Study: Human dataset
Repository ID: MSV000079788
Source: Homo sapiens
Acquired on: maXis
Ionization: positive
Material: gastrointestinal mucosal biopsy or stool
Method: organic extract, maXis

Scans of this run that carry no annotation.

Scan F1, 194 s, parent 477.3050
# MZ,Int.
102.0570,10
127.0870,11
129.1036,17
147.1123,37
155.0809,62
156.0880,11
183.1443,11
187.0701,14
199.1800,100
200.1840,9
211.1470,13
215.1373,10
218.1508,29
227.1758,71
243.1328,11
256.1270,13
268.1674,18
284.1233,96
285.1270,24
300.1566,27
307.6770,21
308.1765,13
355.1547,9
369.2180,25
371.1844,11
397.2058,39
460.2753,11
468.2496,14

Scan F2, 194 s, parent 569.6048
# MZ,Int.
104.0544,15
110.0707,72
136.0765,52
159.0760,16
169.1308,19
192.1011,30
195.0875,22
200.1455,18
219.1108,21
229.1156,27
235.1166,68
237.1231,100
238.1305,16
257.1440,25
264.9779,18
301.9847,15
325.1449,16
354.1836,18
355.1810,16
367.6853,17
369.1814,18
382.1536,16
394.1800,16
400.9576,15
409.1888,17
491.2318,20
497.2756,16
559.2635,15

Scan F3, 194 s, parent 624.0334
# MZ,Int.
393.9703,3
455.9878,4
475.9940,3
477.9887,6
540.0051,13
558.0165,5
622.0304,100

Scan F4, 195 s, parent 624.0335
# MZ,Int.
393.9715,3
475.9928,3
477.9886,6
540.0071,13
558.0178,5
622.0312,100
624.0358,3

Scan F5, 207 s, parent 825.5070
# MZ,Int.
155.0766,21
199.1788,33
207.0992,16
227.1756,22
243.1352,15
257.1351,11
284.1249,77
294.0994,14
317.2301,11
321.9263,11
340.2606,11
341.1512,10
351.2123,12
369.2166,13
397.2048,57
398.2065,15
399.2091,11
459.9046,12
475.3716,10
486.2545,100
487.2548,25
488.2613,13
510.2892,11
540.6951,11
599.3362,24
623.3790,14
646.8363,10
825.4980,24

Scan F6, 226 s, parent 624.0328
# MZ,Int.
393.9710,4
455.9880,3
475.9938,3
477.9886,6
540.0066,14
558.0148,6
622.0306,100

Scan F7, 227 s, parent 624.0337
# MZ,Int.
413.9751,3
455.9840,4
475.9928,3
477.9883,6
540.0062,16
558.0176,5
622.0297,100
624.0325,3

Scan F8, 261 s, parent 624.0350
# MZ,Int.
475.9917,4
477.9893,6
540.0060,14
558.0160,5
622.0298,100

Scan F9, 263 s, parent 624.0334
# MZ,Int.
393.9692,4
475.9928,4
477.9877,6
540.0050,16
558.0151,5
622.0299,100

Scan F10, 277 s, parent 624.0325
# MZ,Int.
393.9687,3
455.9867,3
475.9928,4
477.9878,7
540.0058,14
558.0165,5
622.0286,100

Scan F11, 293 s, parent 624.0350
# MZ,Int.
393.9700,4
455.9851,3
475.9925,4
477.9892,5
540.0058,16
558.0165,6
622.0296,100

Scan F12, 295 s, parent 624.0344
# MZ,Int.
393.9695,5
455.9870,4
475.9920,3
477.9886,6
540.0052,16
558.0151,6
622.0297,100

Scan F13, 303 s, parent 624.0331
# MZ,Int.
393.9683,3
455.9867,3
475.9910,4
477.9876,6
540.0043,16
558.0152,6
622.0286,100
624.0344,4

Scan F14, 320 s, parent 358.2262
# MZ,Int.
98.0686,8
106.0735,5
115.9601,7
137.0289,5
144.9300,7
144.9851,5
168.9698,5
177.9171,5
180.8866,5
191.1182,5
194.9395,5
207.0307,5
207.1112,5
220.9477,9
221.9072,5
230.9749,7
232.9056,5
252.1613,6
279.1669,5
284.9323,7
301.0471,5
307.9126,9
335.0836,5
342.1951,18
343.0725,5
343.2035,9
344.2029,5
358.2253,100

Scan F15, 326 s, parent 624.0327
# MZ,Int.
393.9706,4
455.9845,3
475.9909,4
477.9875,5
540.0054,13
558.0137,5
622.0292,100
624.0344,3

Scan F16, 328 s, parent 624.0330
# MZ,Int.
393.9699,5
475.9909,3
477.9888,5
540.0055,14
558.0148,5
622.0294,100

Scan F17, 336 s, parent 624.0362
# MZ,Int.
393.9714,4
455.9888,3
475.9938,4
477.9905,7
540.0065,15
558.0166,5
622.0311,100
624.0359,4

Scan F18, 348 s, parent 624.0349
# MZ,Int.
393.9703,3
475.9932,4
477.9880,6
540.0077,15
558.0196,4
622.0312,100
624.0347,3

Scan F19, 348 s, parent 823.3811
# MZ,Int.
130.1094,3
169.8074,4
248.7894,4
409.1758,5
410.6847,3
411.1688,4
422.3332,4
427.8027,4
434.1031,3
437.1933,100
438.1989,32
439.1998,11
440.9761,3
442.0146,3
470.7029,4
509.7000,4
531.4033,4
546.8695,4
572.6425,3
575.9046,4
580.4268,5
622.0447,3
644.0224,3
645.2806,5
717.5771,3
743.7205,5
758.9511,3
769.7353,4

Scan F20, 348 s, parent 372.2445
# MZ,Int.
100.9693,8
120.9774,16
124.0878,9
126.9843,8
128.9904,9
158.9343,10
175.0180,10
183.9465,8
229.9310,11
247.9269,9
248.0021,10
249.9428,8
266.8999,13
268.2636,11
268.9946,8
271.9336,9
288.9888,9
290.9433,9
297.9526,10
299.9866,9
300.9799,8
311.9506,10
317.9985,19
336.9571,9
354.4059,8
355.9501,9
356.2101,15
372.2435,100

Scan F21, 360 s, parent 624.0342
# MZ,Int.
393.9700,4
455.9871,3
477.9896,5
540.0063,14
558.0183,5
622.0307,100

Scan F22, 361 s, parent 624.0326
# MZ,Int.
393.9705,4
455.9883,3
475.9948,4
477.9891,6
540.0050,15
558.0164,4
622.0300,100
624.0322,3

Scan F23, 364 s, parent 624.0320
# MZ,Int.
475.9922,3
477.9885,5
540.0045,13
558.0145,4
622.0291,100
624.0326,3

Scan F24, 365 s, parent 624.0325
# MZ,Int.
477.9882,6
540.0051,11
558.0151,4
622.0284,100

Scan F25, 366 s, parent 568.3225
# MZ,Int.
98.9517,10
104.1076,28
133.0619,14
141.0228,15
184.0721,100
191.9668,13
216.9430,13
226.0843,12
239.0892,10
243.0055,11
256.0957,23
260.8372,12
284.0867,11
293.0265,11
299.1205,13
304.8926,13
312.1159,12
334.1375,14
363.0245,11
371.8865,11
379.9704,11
384.9874,12
400.8889,20
420.4683,12
428.7933,11
452.4951,11
483.8964,10
484.1026,10

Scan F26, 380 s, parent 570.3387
# MZ,Int.
104.1084,20
125.0000,7
158.0392,3
184.0732,100
185.0725,6
210.0915,8
222.0892,10
226.0816,5
229.1477,6
238.0837,4
241.0367,4
251.7259,4
256.0921,21
259.0022,3
299.1127,10
300.1197,5
312.1184,16
313.1258,5
326.1298,6
331.1108,8
340.1504,6
341.1538,4
341.1885,3
368.1830,4
383.2063,5
394.1949,4
412.2064,13
487.9461,4

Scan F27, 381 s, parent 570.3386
# MZ,Int.
104.1074,15
125.0001,10
154.9489,4
166.0647,6
167.0663,3
184.0728,100
185.0748,5
210.0871,4
222.0903,6
238.0848,5
239.0883,4
256.0943,13
258.1022,3
282.1122,4
297.0623,4
299.1088,7
312.1184,20
326.1349,5
331.1049,3
354.1697,4
412.2071,6
413.2122,6
428.1921,3
428.2209,4
440.2289,3
570.3328,4

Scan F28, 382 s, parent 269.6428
# MZ,Int.
104.1070,23
124.0873,28
125.0981,20
128.1459,19
133.0642,28
134.0634,20
136.9383,23
139.0283,20
156.1711,41
157.0051,19
158.1920,100
160.9875,18
166.0620,20
186.2276,28
191.0058,22
196.9372,19
198.0419,21
201.1403,21
202.9961,35
210.9294,19
213.0069,20
214.9661,20
225.0373,29
226.0416,19
226.9791,23
243.0553,28
246.9460,22
254.0234,19

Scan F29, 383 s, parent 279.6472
# MZ,Int.
63.9142,11
98.9843,27
104.1069,47
105.0027,15
110.9752,24
112.9922,31
118.9224,32
124.9998,76
136.9316,35
139.0276,11
154.9419,33
162.9470,44
163.0132,13
166.0610,34
167.0359,12
180.9587,32
181.0249,35
184.0728,100
187.0608,14
187.9419,12
189.0421,11
196.9511,12
198.9689,29
210.9715,15
216.9832,18
217.0715,13
234.0684,11
240.0991,42

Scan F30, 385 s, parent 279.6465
# MZ,Int.
91.0562,16
104.1056,43
105.0068,13
109.0689,14
112.9897,36
118.9217,30
119.0172,16
124.9993,80
133.0058,15
135.9244,28
136.9308,22
139.0591,13
146.9911,13
154.9457,18
162.9473,35
163.0194,12
166.0638,15
171.0314,17
180.9561,38
181.0205,16
184.0723,100
190.9759,13
192.9562,18
221.0891,14
228.9808,16
240.0300,13
240.1005,37
241.1005,13

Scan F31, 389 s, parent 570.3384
# MZ,Int.
104.1070,14
105.1084,3
166.0652,5
184.0725,100
185.0758,9
222.0882,6
226.0851,4
238.0838,3
239.0890,4
256.0934,18
258.1124,4
281.1042,3
299.1097,11
312.1202,10
331.1047,6
335.1204,3
340.1502,4
354.1654,4
368.1817,4
412.2059,5
455.1891,3
473.1957,6

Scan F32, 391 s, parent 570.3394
# MZ,Int.
104.1082,15
125.0022,6
125.0993,5
168.0429,4
184.0728,100
185.0752,11
195.0708,4
222.0882,5
226.0791,7
242.0453,4
256.0938,11
258.1130,7
282.1094,6
299.1141,9
308.0848,4
312.1169,14
313.1241,7
313.2773,5
368.1866,5
394.2041,5
397.0539,5
412.2044,6
415.1363,4
428.9345,4
455.6939,4
474.2101,4
483.2557,6
568.3550,4

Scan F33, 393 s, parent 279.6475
# MZ,Int.
98.9845,10
104.1080,49
112.9912,45
118.9210,13
124.9999,35
127.0018,4
130.0227,5
131.0009,12
136.9318,34
139.0321,4
148.9305,5
150.0395,8
154.9420,19
162.9471,50
163.0143,11
166.0642,10
172.9532,14
180.9575,39
181.0258,11
182.9572,5
184.0731,100
192.9567,20
198.9677,16
210.9673,18
228.9828,13
236.9835,6
240.0302,6
240.1010,6

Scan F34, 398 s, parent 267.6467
# MZ,Int.
98.9851,16
99.9900,10
104.1078,29
105.1147,19
107.0819,11
118.9204,39
124.9990,27
133.0654,26
135.9204,20
136.9306,39
150.0543,14
154.9399,18
157.0577,11
162.9481,11
163.9562,13
166.0611,14
172.9509,13
178.9359,14
180.9563,37
181.0244,18
184.0735,100
187.0659,13
190.9594,14
192.9555,11
210.9668,13
213.9991,10
240.0331,26
240.1003,23

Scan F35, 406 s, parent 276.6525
# MZ,Int.
104.1069,50
112.9912,24
116.9873,13
118.9194,16
125.0013,23
136.9307,49
137.0038,8
139.0322,9
141.0423,9
154.9403,8
162.9473,45
163.0148,10
166.0641,22
172.9508,9
180.9579,18
181.0322,8
184.0747,100
192.9573,16
198.9692,15
210.9681,21
221.0106,8
228.9775,8
229.0082,9
235.9967,8
236.9904,10
237.9605,11
240.0257,13
256.0026,11

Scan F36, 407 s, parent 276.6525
# MZ,Int.
104.0566,16
104.1082,41
112.9920,31
118.9196,19
125.0022,20
135.9246,15
136.9322,39
146.1120,10
154.9423,41
158.0372,10
162.9458,49
166.0637,15
178.0522,17
180.9565,28
184.0736,100
185.0743,13
192.9550,23
198.9713,16
208.0032,11
210.9715,10
214.9406,11
224.1106,16
228.9798,24
236.9845,14
240.0301,20
255.0020,12
256.0053,16
258.0366,17

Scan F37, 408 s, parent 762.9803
# MZ,Int.
104.1068,100
105.1119,5
146.9796,8
184.0727,48
185.0771,5
240.0938,5
313.2736,10
459.2484,59
460.2496,20
467.1981,6
476.7789,9
478.2577,4
478.3278,14
479.3337,7
485.7817,15
486.7774,6
496.3369,17
497.3428,7
510.3477,4
515.3142,29
515.8166,16
515.9672,4
516.3149,11
518.3208,50
519.3188,19
534.2855,8
555.1731,5
762.9739,14

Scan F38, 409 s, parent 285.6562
# MZ,Int.
103.9934,6
104.1067,34
112.9909,27
118.9209,13
124.9998,12
131.0010,17
135.9218,7
136.9303,37
150.0376,9
153.9331,7
154.9434,18
162.9474,28
163.0135,19
166.0658,10
172.9496,11
174.9500,6
178.0508,6
180.9579,19
184.0725,100
192.9559,12
198.9641,16
208.0019,7
210.9675,20
216.9742,7
228.9760,15
240.0320,11
240.1000,12
260.9339,6

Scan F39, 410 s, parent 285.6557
# MZ,Int.
102.9244,11
104.1083,70
112.9912,74
118.9210,45
124.9999,33
130.9988,17
135.9230,20
136.9327,56
139.0331,11
148.0398,11
154.9430,65
158.0361,13
162.9447,38
163.0155,18
163.1613,12
166.0620,14
167.0492,12
172.9499,17
180.9548,44
184.0740,100
185.0801,17
192.9552,21
210.9674,30
213.9504,14
228.9757,24
240.0293,19
244.0230,17
246.9897,13

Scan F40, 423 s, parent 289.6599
# MZ,Int.
104.1065,32
112.9911,31
118.9211,14
125.0007,54
128.9618,22
130.9988,15
135.9220,17
136.9292,28
138.9089,16
140.9844,16
162.9465,42
170.9136,15
180.9558,26
184.0724,100
188.9222,15
192.9551,20
196.9304,21
198.9691,21
214.9579,14
237.9969,25
239.9951,16
240.0977,54
256.0001,35
256.0195,21
258.0049,20
259.9939,17
272.9920,41
274.9862,16

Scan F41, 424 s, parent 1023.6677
# MZ,Int.
104.1075,49
105.1062,10
184.0726,14
190.0586,6
350.1509,6
443.2570,9
444.2549,6
485.2629,52
486.2669,14
502.3248,30
503.3262,13
504.3426,25
510.3690,6
522.3559,20
544.3353,100
545.3406,31
546.3402,13
566.3091,6
590.7271,7
599.7925,6
622.0229,8
668.3276,6
695.3335,7
781.5288,6
947.2847,7
968.7146,7
1001.4946,7
1023.6819,12

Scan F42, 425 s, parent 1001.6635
# MZ,Int.
104.1081,24
176.0384,4
184.0726,19
185.0744,6
196.0088,4
209.1279,4
236.0638,5
240.0988,8
272.1861,5
339.2896,6
462.2965,4
475.2259,4
480.3394,12
481.3494,5
482.3464,4
504.3393,5
505.3534,5
510.2610,4
522.1848,5
522.3550,100
523.3604,32
524.3709,6
544.3375,7
545.3386,13
567.8369,3
655.1500,3
760.8262,4
1001.6766,3

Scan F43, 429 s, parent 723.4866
# MZ,Int.
104.1074,6
105.1166,6
162.0498,7
245.0170,6
264.9710,6
312.0442,6
337.2663,6
340.2369,7
370.0123,6
381.9983,7
393.0342,6
399.7026,6
410.7314,6
451.1786,6
457.2322,7
465.2505,6
538.2495,10
542.0284,8
550.7321,6
553.6223,6
575.1669,6
583.1124,8
593.1804,7
616.0126,7
636.0645,6
662.1917,6
662.6373,6
723.4844,100

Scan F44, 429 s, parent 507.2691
# MZ,Int.
98.9821,5
104.1070,31
125.0000,9
184.0725,100
313.2722,6
492.3414,5
507.2710,3

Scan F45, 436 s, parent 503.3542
# MZ,Int.
97.9900,4
98.9795,4
104.1065,21
124.9999,20
166.0632,6
177.1590,3
181.0260,13
184.0724,26
207.1631,3
221.0811,4
240.0997,15
240.2493,4
264.9677,3
292.3101,3
293.2943,4
313.9349,3
318.0599,5
334.3034,3
365.3044,11
378.3081,3
443.2346,4
446.4533,4
448.0527,4
459.2242,5
461.2112,3
465.2247,4
477.2375,5
503.3551,100

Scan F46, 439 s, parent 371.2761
# MZ,Int.
124.0883,6
138.9863,4
167.0820,4
184.0756,6
195.0985,4
196.9570,5
201.9770,4
229.0788,4
247.9313,8
264.7998,5
267.9505,5
283.2628,6
283.3164,4
285.9824,4
289.9506,4
294.0349,4
300.0614,5
300.9826,4
314.8953,5
333.9564,6
371.2761,100

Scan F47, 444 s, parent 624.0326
# MZ,Int.
393.9694,4
455.9875,4
475.9923,3
477.9879,6
540.0051,16
558.0162,4
622.0298,100

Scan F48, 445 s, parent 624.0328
# MZ,Int.
393.9700,3
475.9921,3
477.9890,5
540.0060,14
558.0169,5
622.0305,100

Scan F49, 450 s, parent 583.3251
# MZ,Int.
98.9851,15
111.1183,10
123.1201,9
155.0101,100
156.0129,8
173.0193,6
184.0737,22
225.0232,11
267.2664,17
268.2782,6
270.2853,6
290.9483,6
317.0007,13
317.0659,15
341.3033,53
342.3059,18
377.6517,9
386.1104,6
429.3262,13
430.3300,6
444.0025,6
459.2176,11
477.2323,13
478.4283,8
518.2632,9
524.3957,7
557.1875,7
560.0581,6

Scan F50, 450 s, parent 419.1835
# MZ,Int.
125.0228,9
136.9294,24
146.9814,9
161.0967,8
171.0570,8
175.0099,10
184.0708,8
192.9505,10
195.9448,9
199.1504,11
201.1128,8
203.0592,8
242.0426,12
246.9500,9
285.1158,12
311.0652,8
314.1123,9
320.1657,9
324.1163,10
325.2029,13
329.2026,13
331.1696,9
336.1828,10
339.2130,8
362.2150,8
368.6826,10
376.3263,10
419.1822,100

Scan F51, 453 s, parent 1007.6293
# MZ,Int.
155.0098,4
184.0739,4
216.0611,5
267.2662,4
310.3113,7
311.3101,9
341.3035,96
342.3048,24
343.3073,4
421.2698,22
464.3126,40
465.3137,10
466.3152,7
482.3219,100
483.1671,3
483.3250,30
483.7490,3
508.3021,8
518.3116,3
524.3657,11
526.3100,9
527.3106,3
546.3379,6
548.2794,4
549.3442,3
599.1675,4
781.5328,3
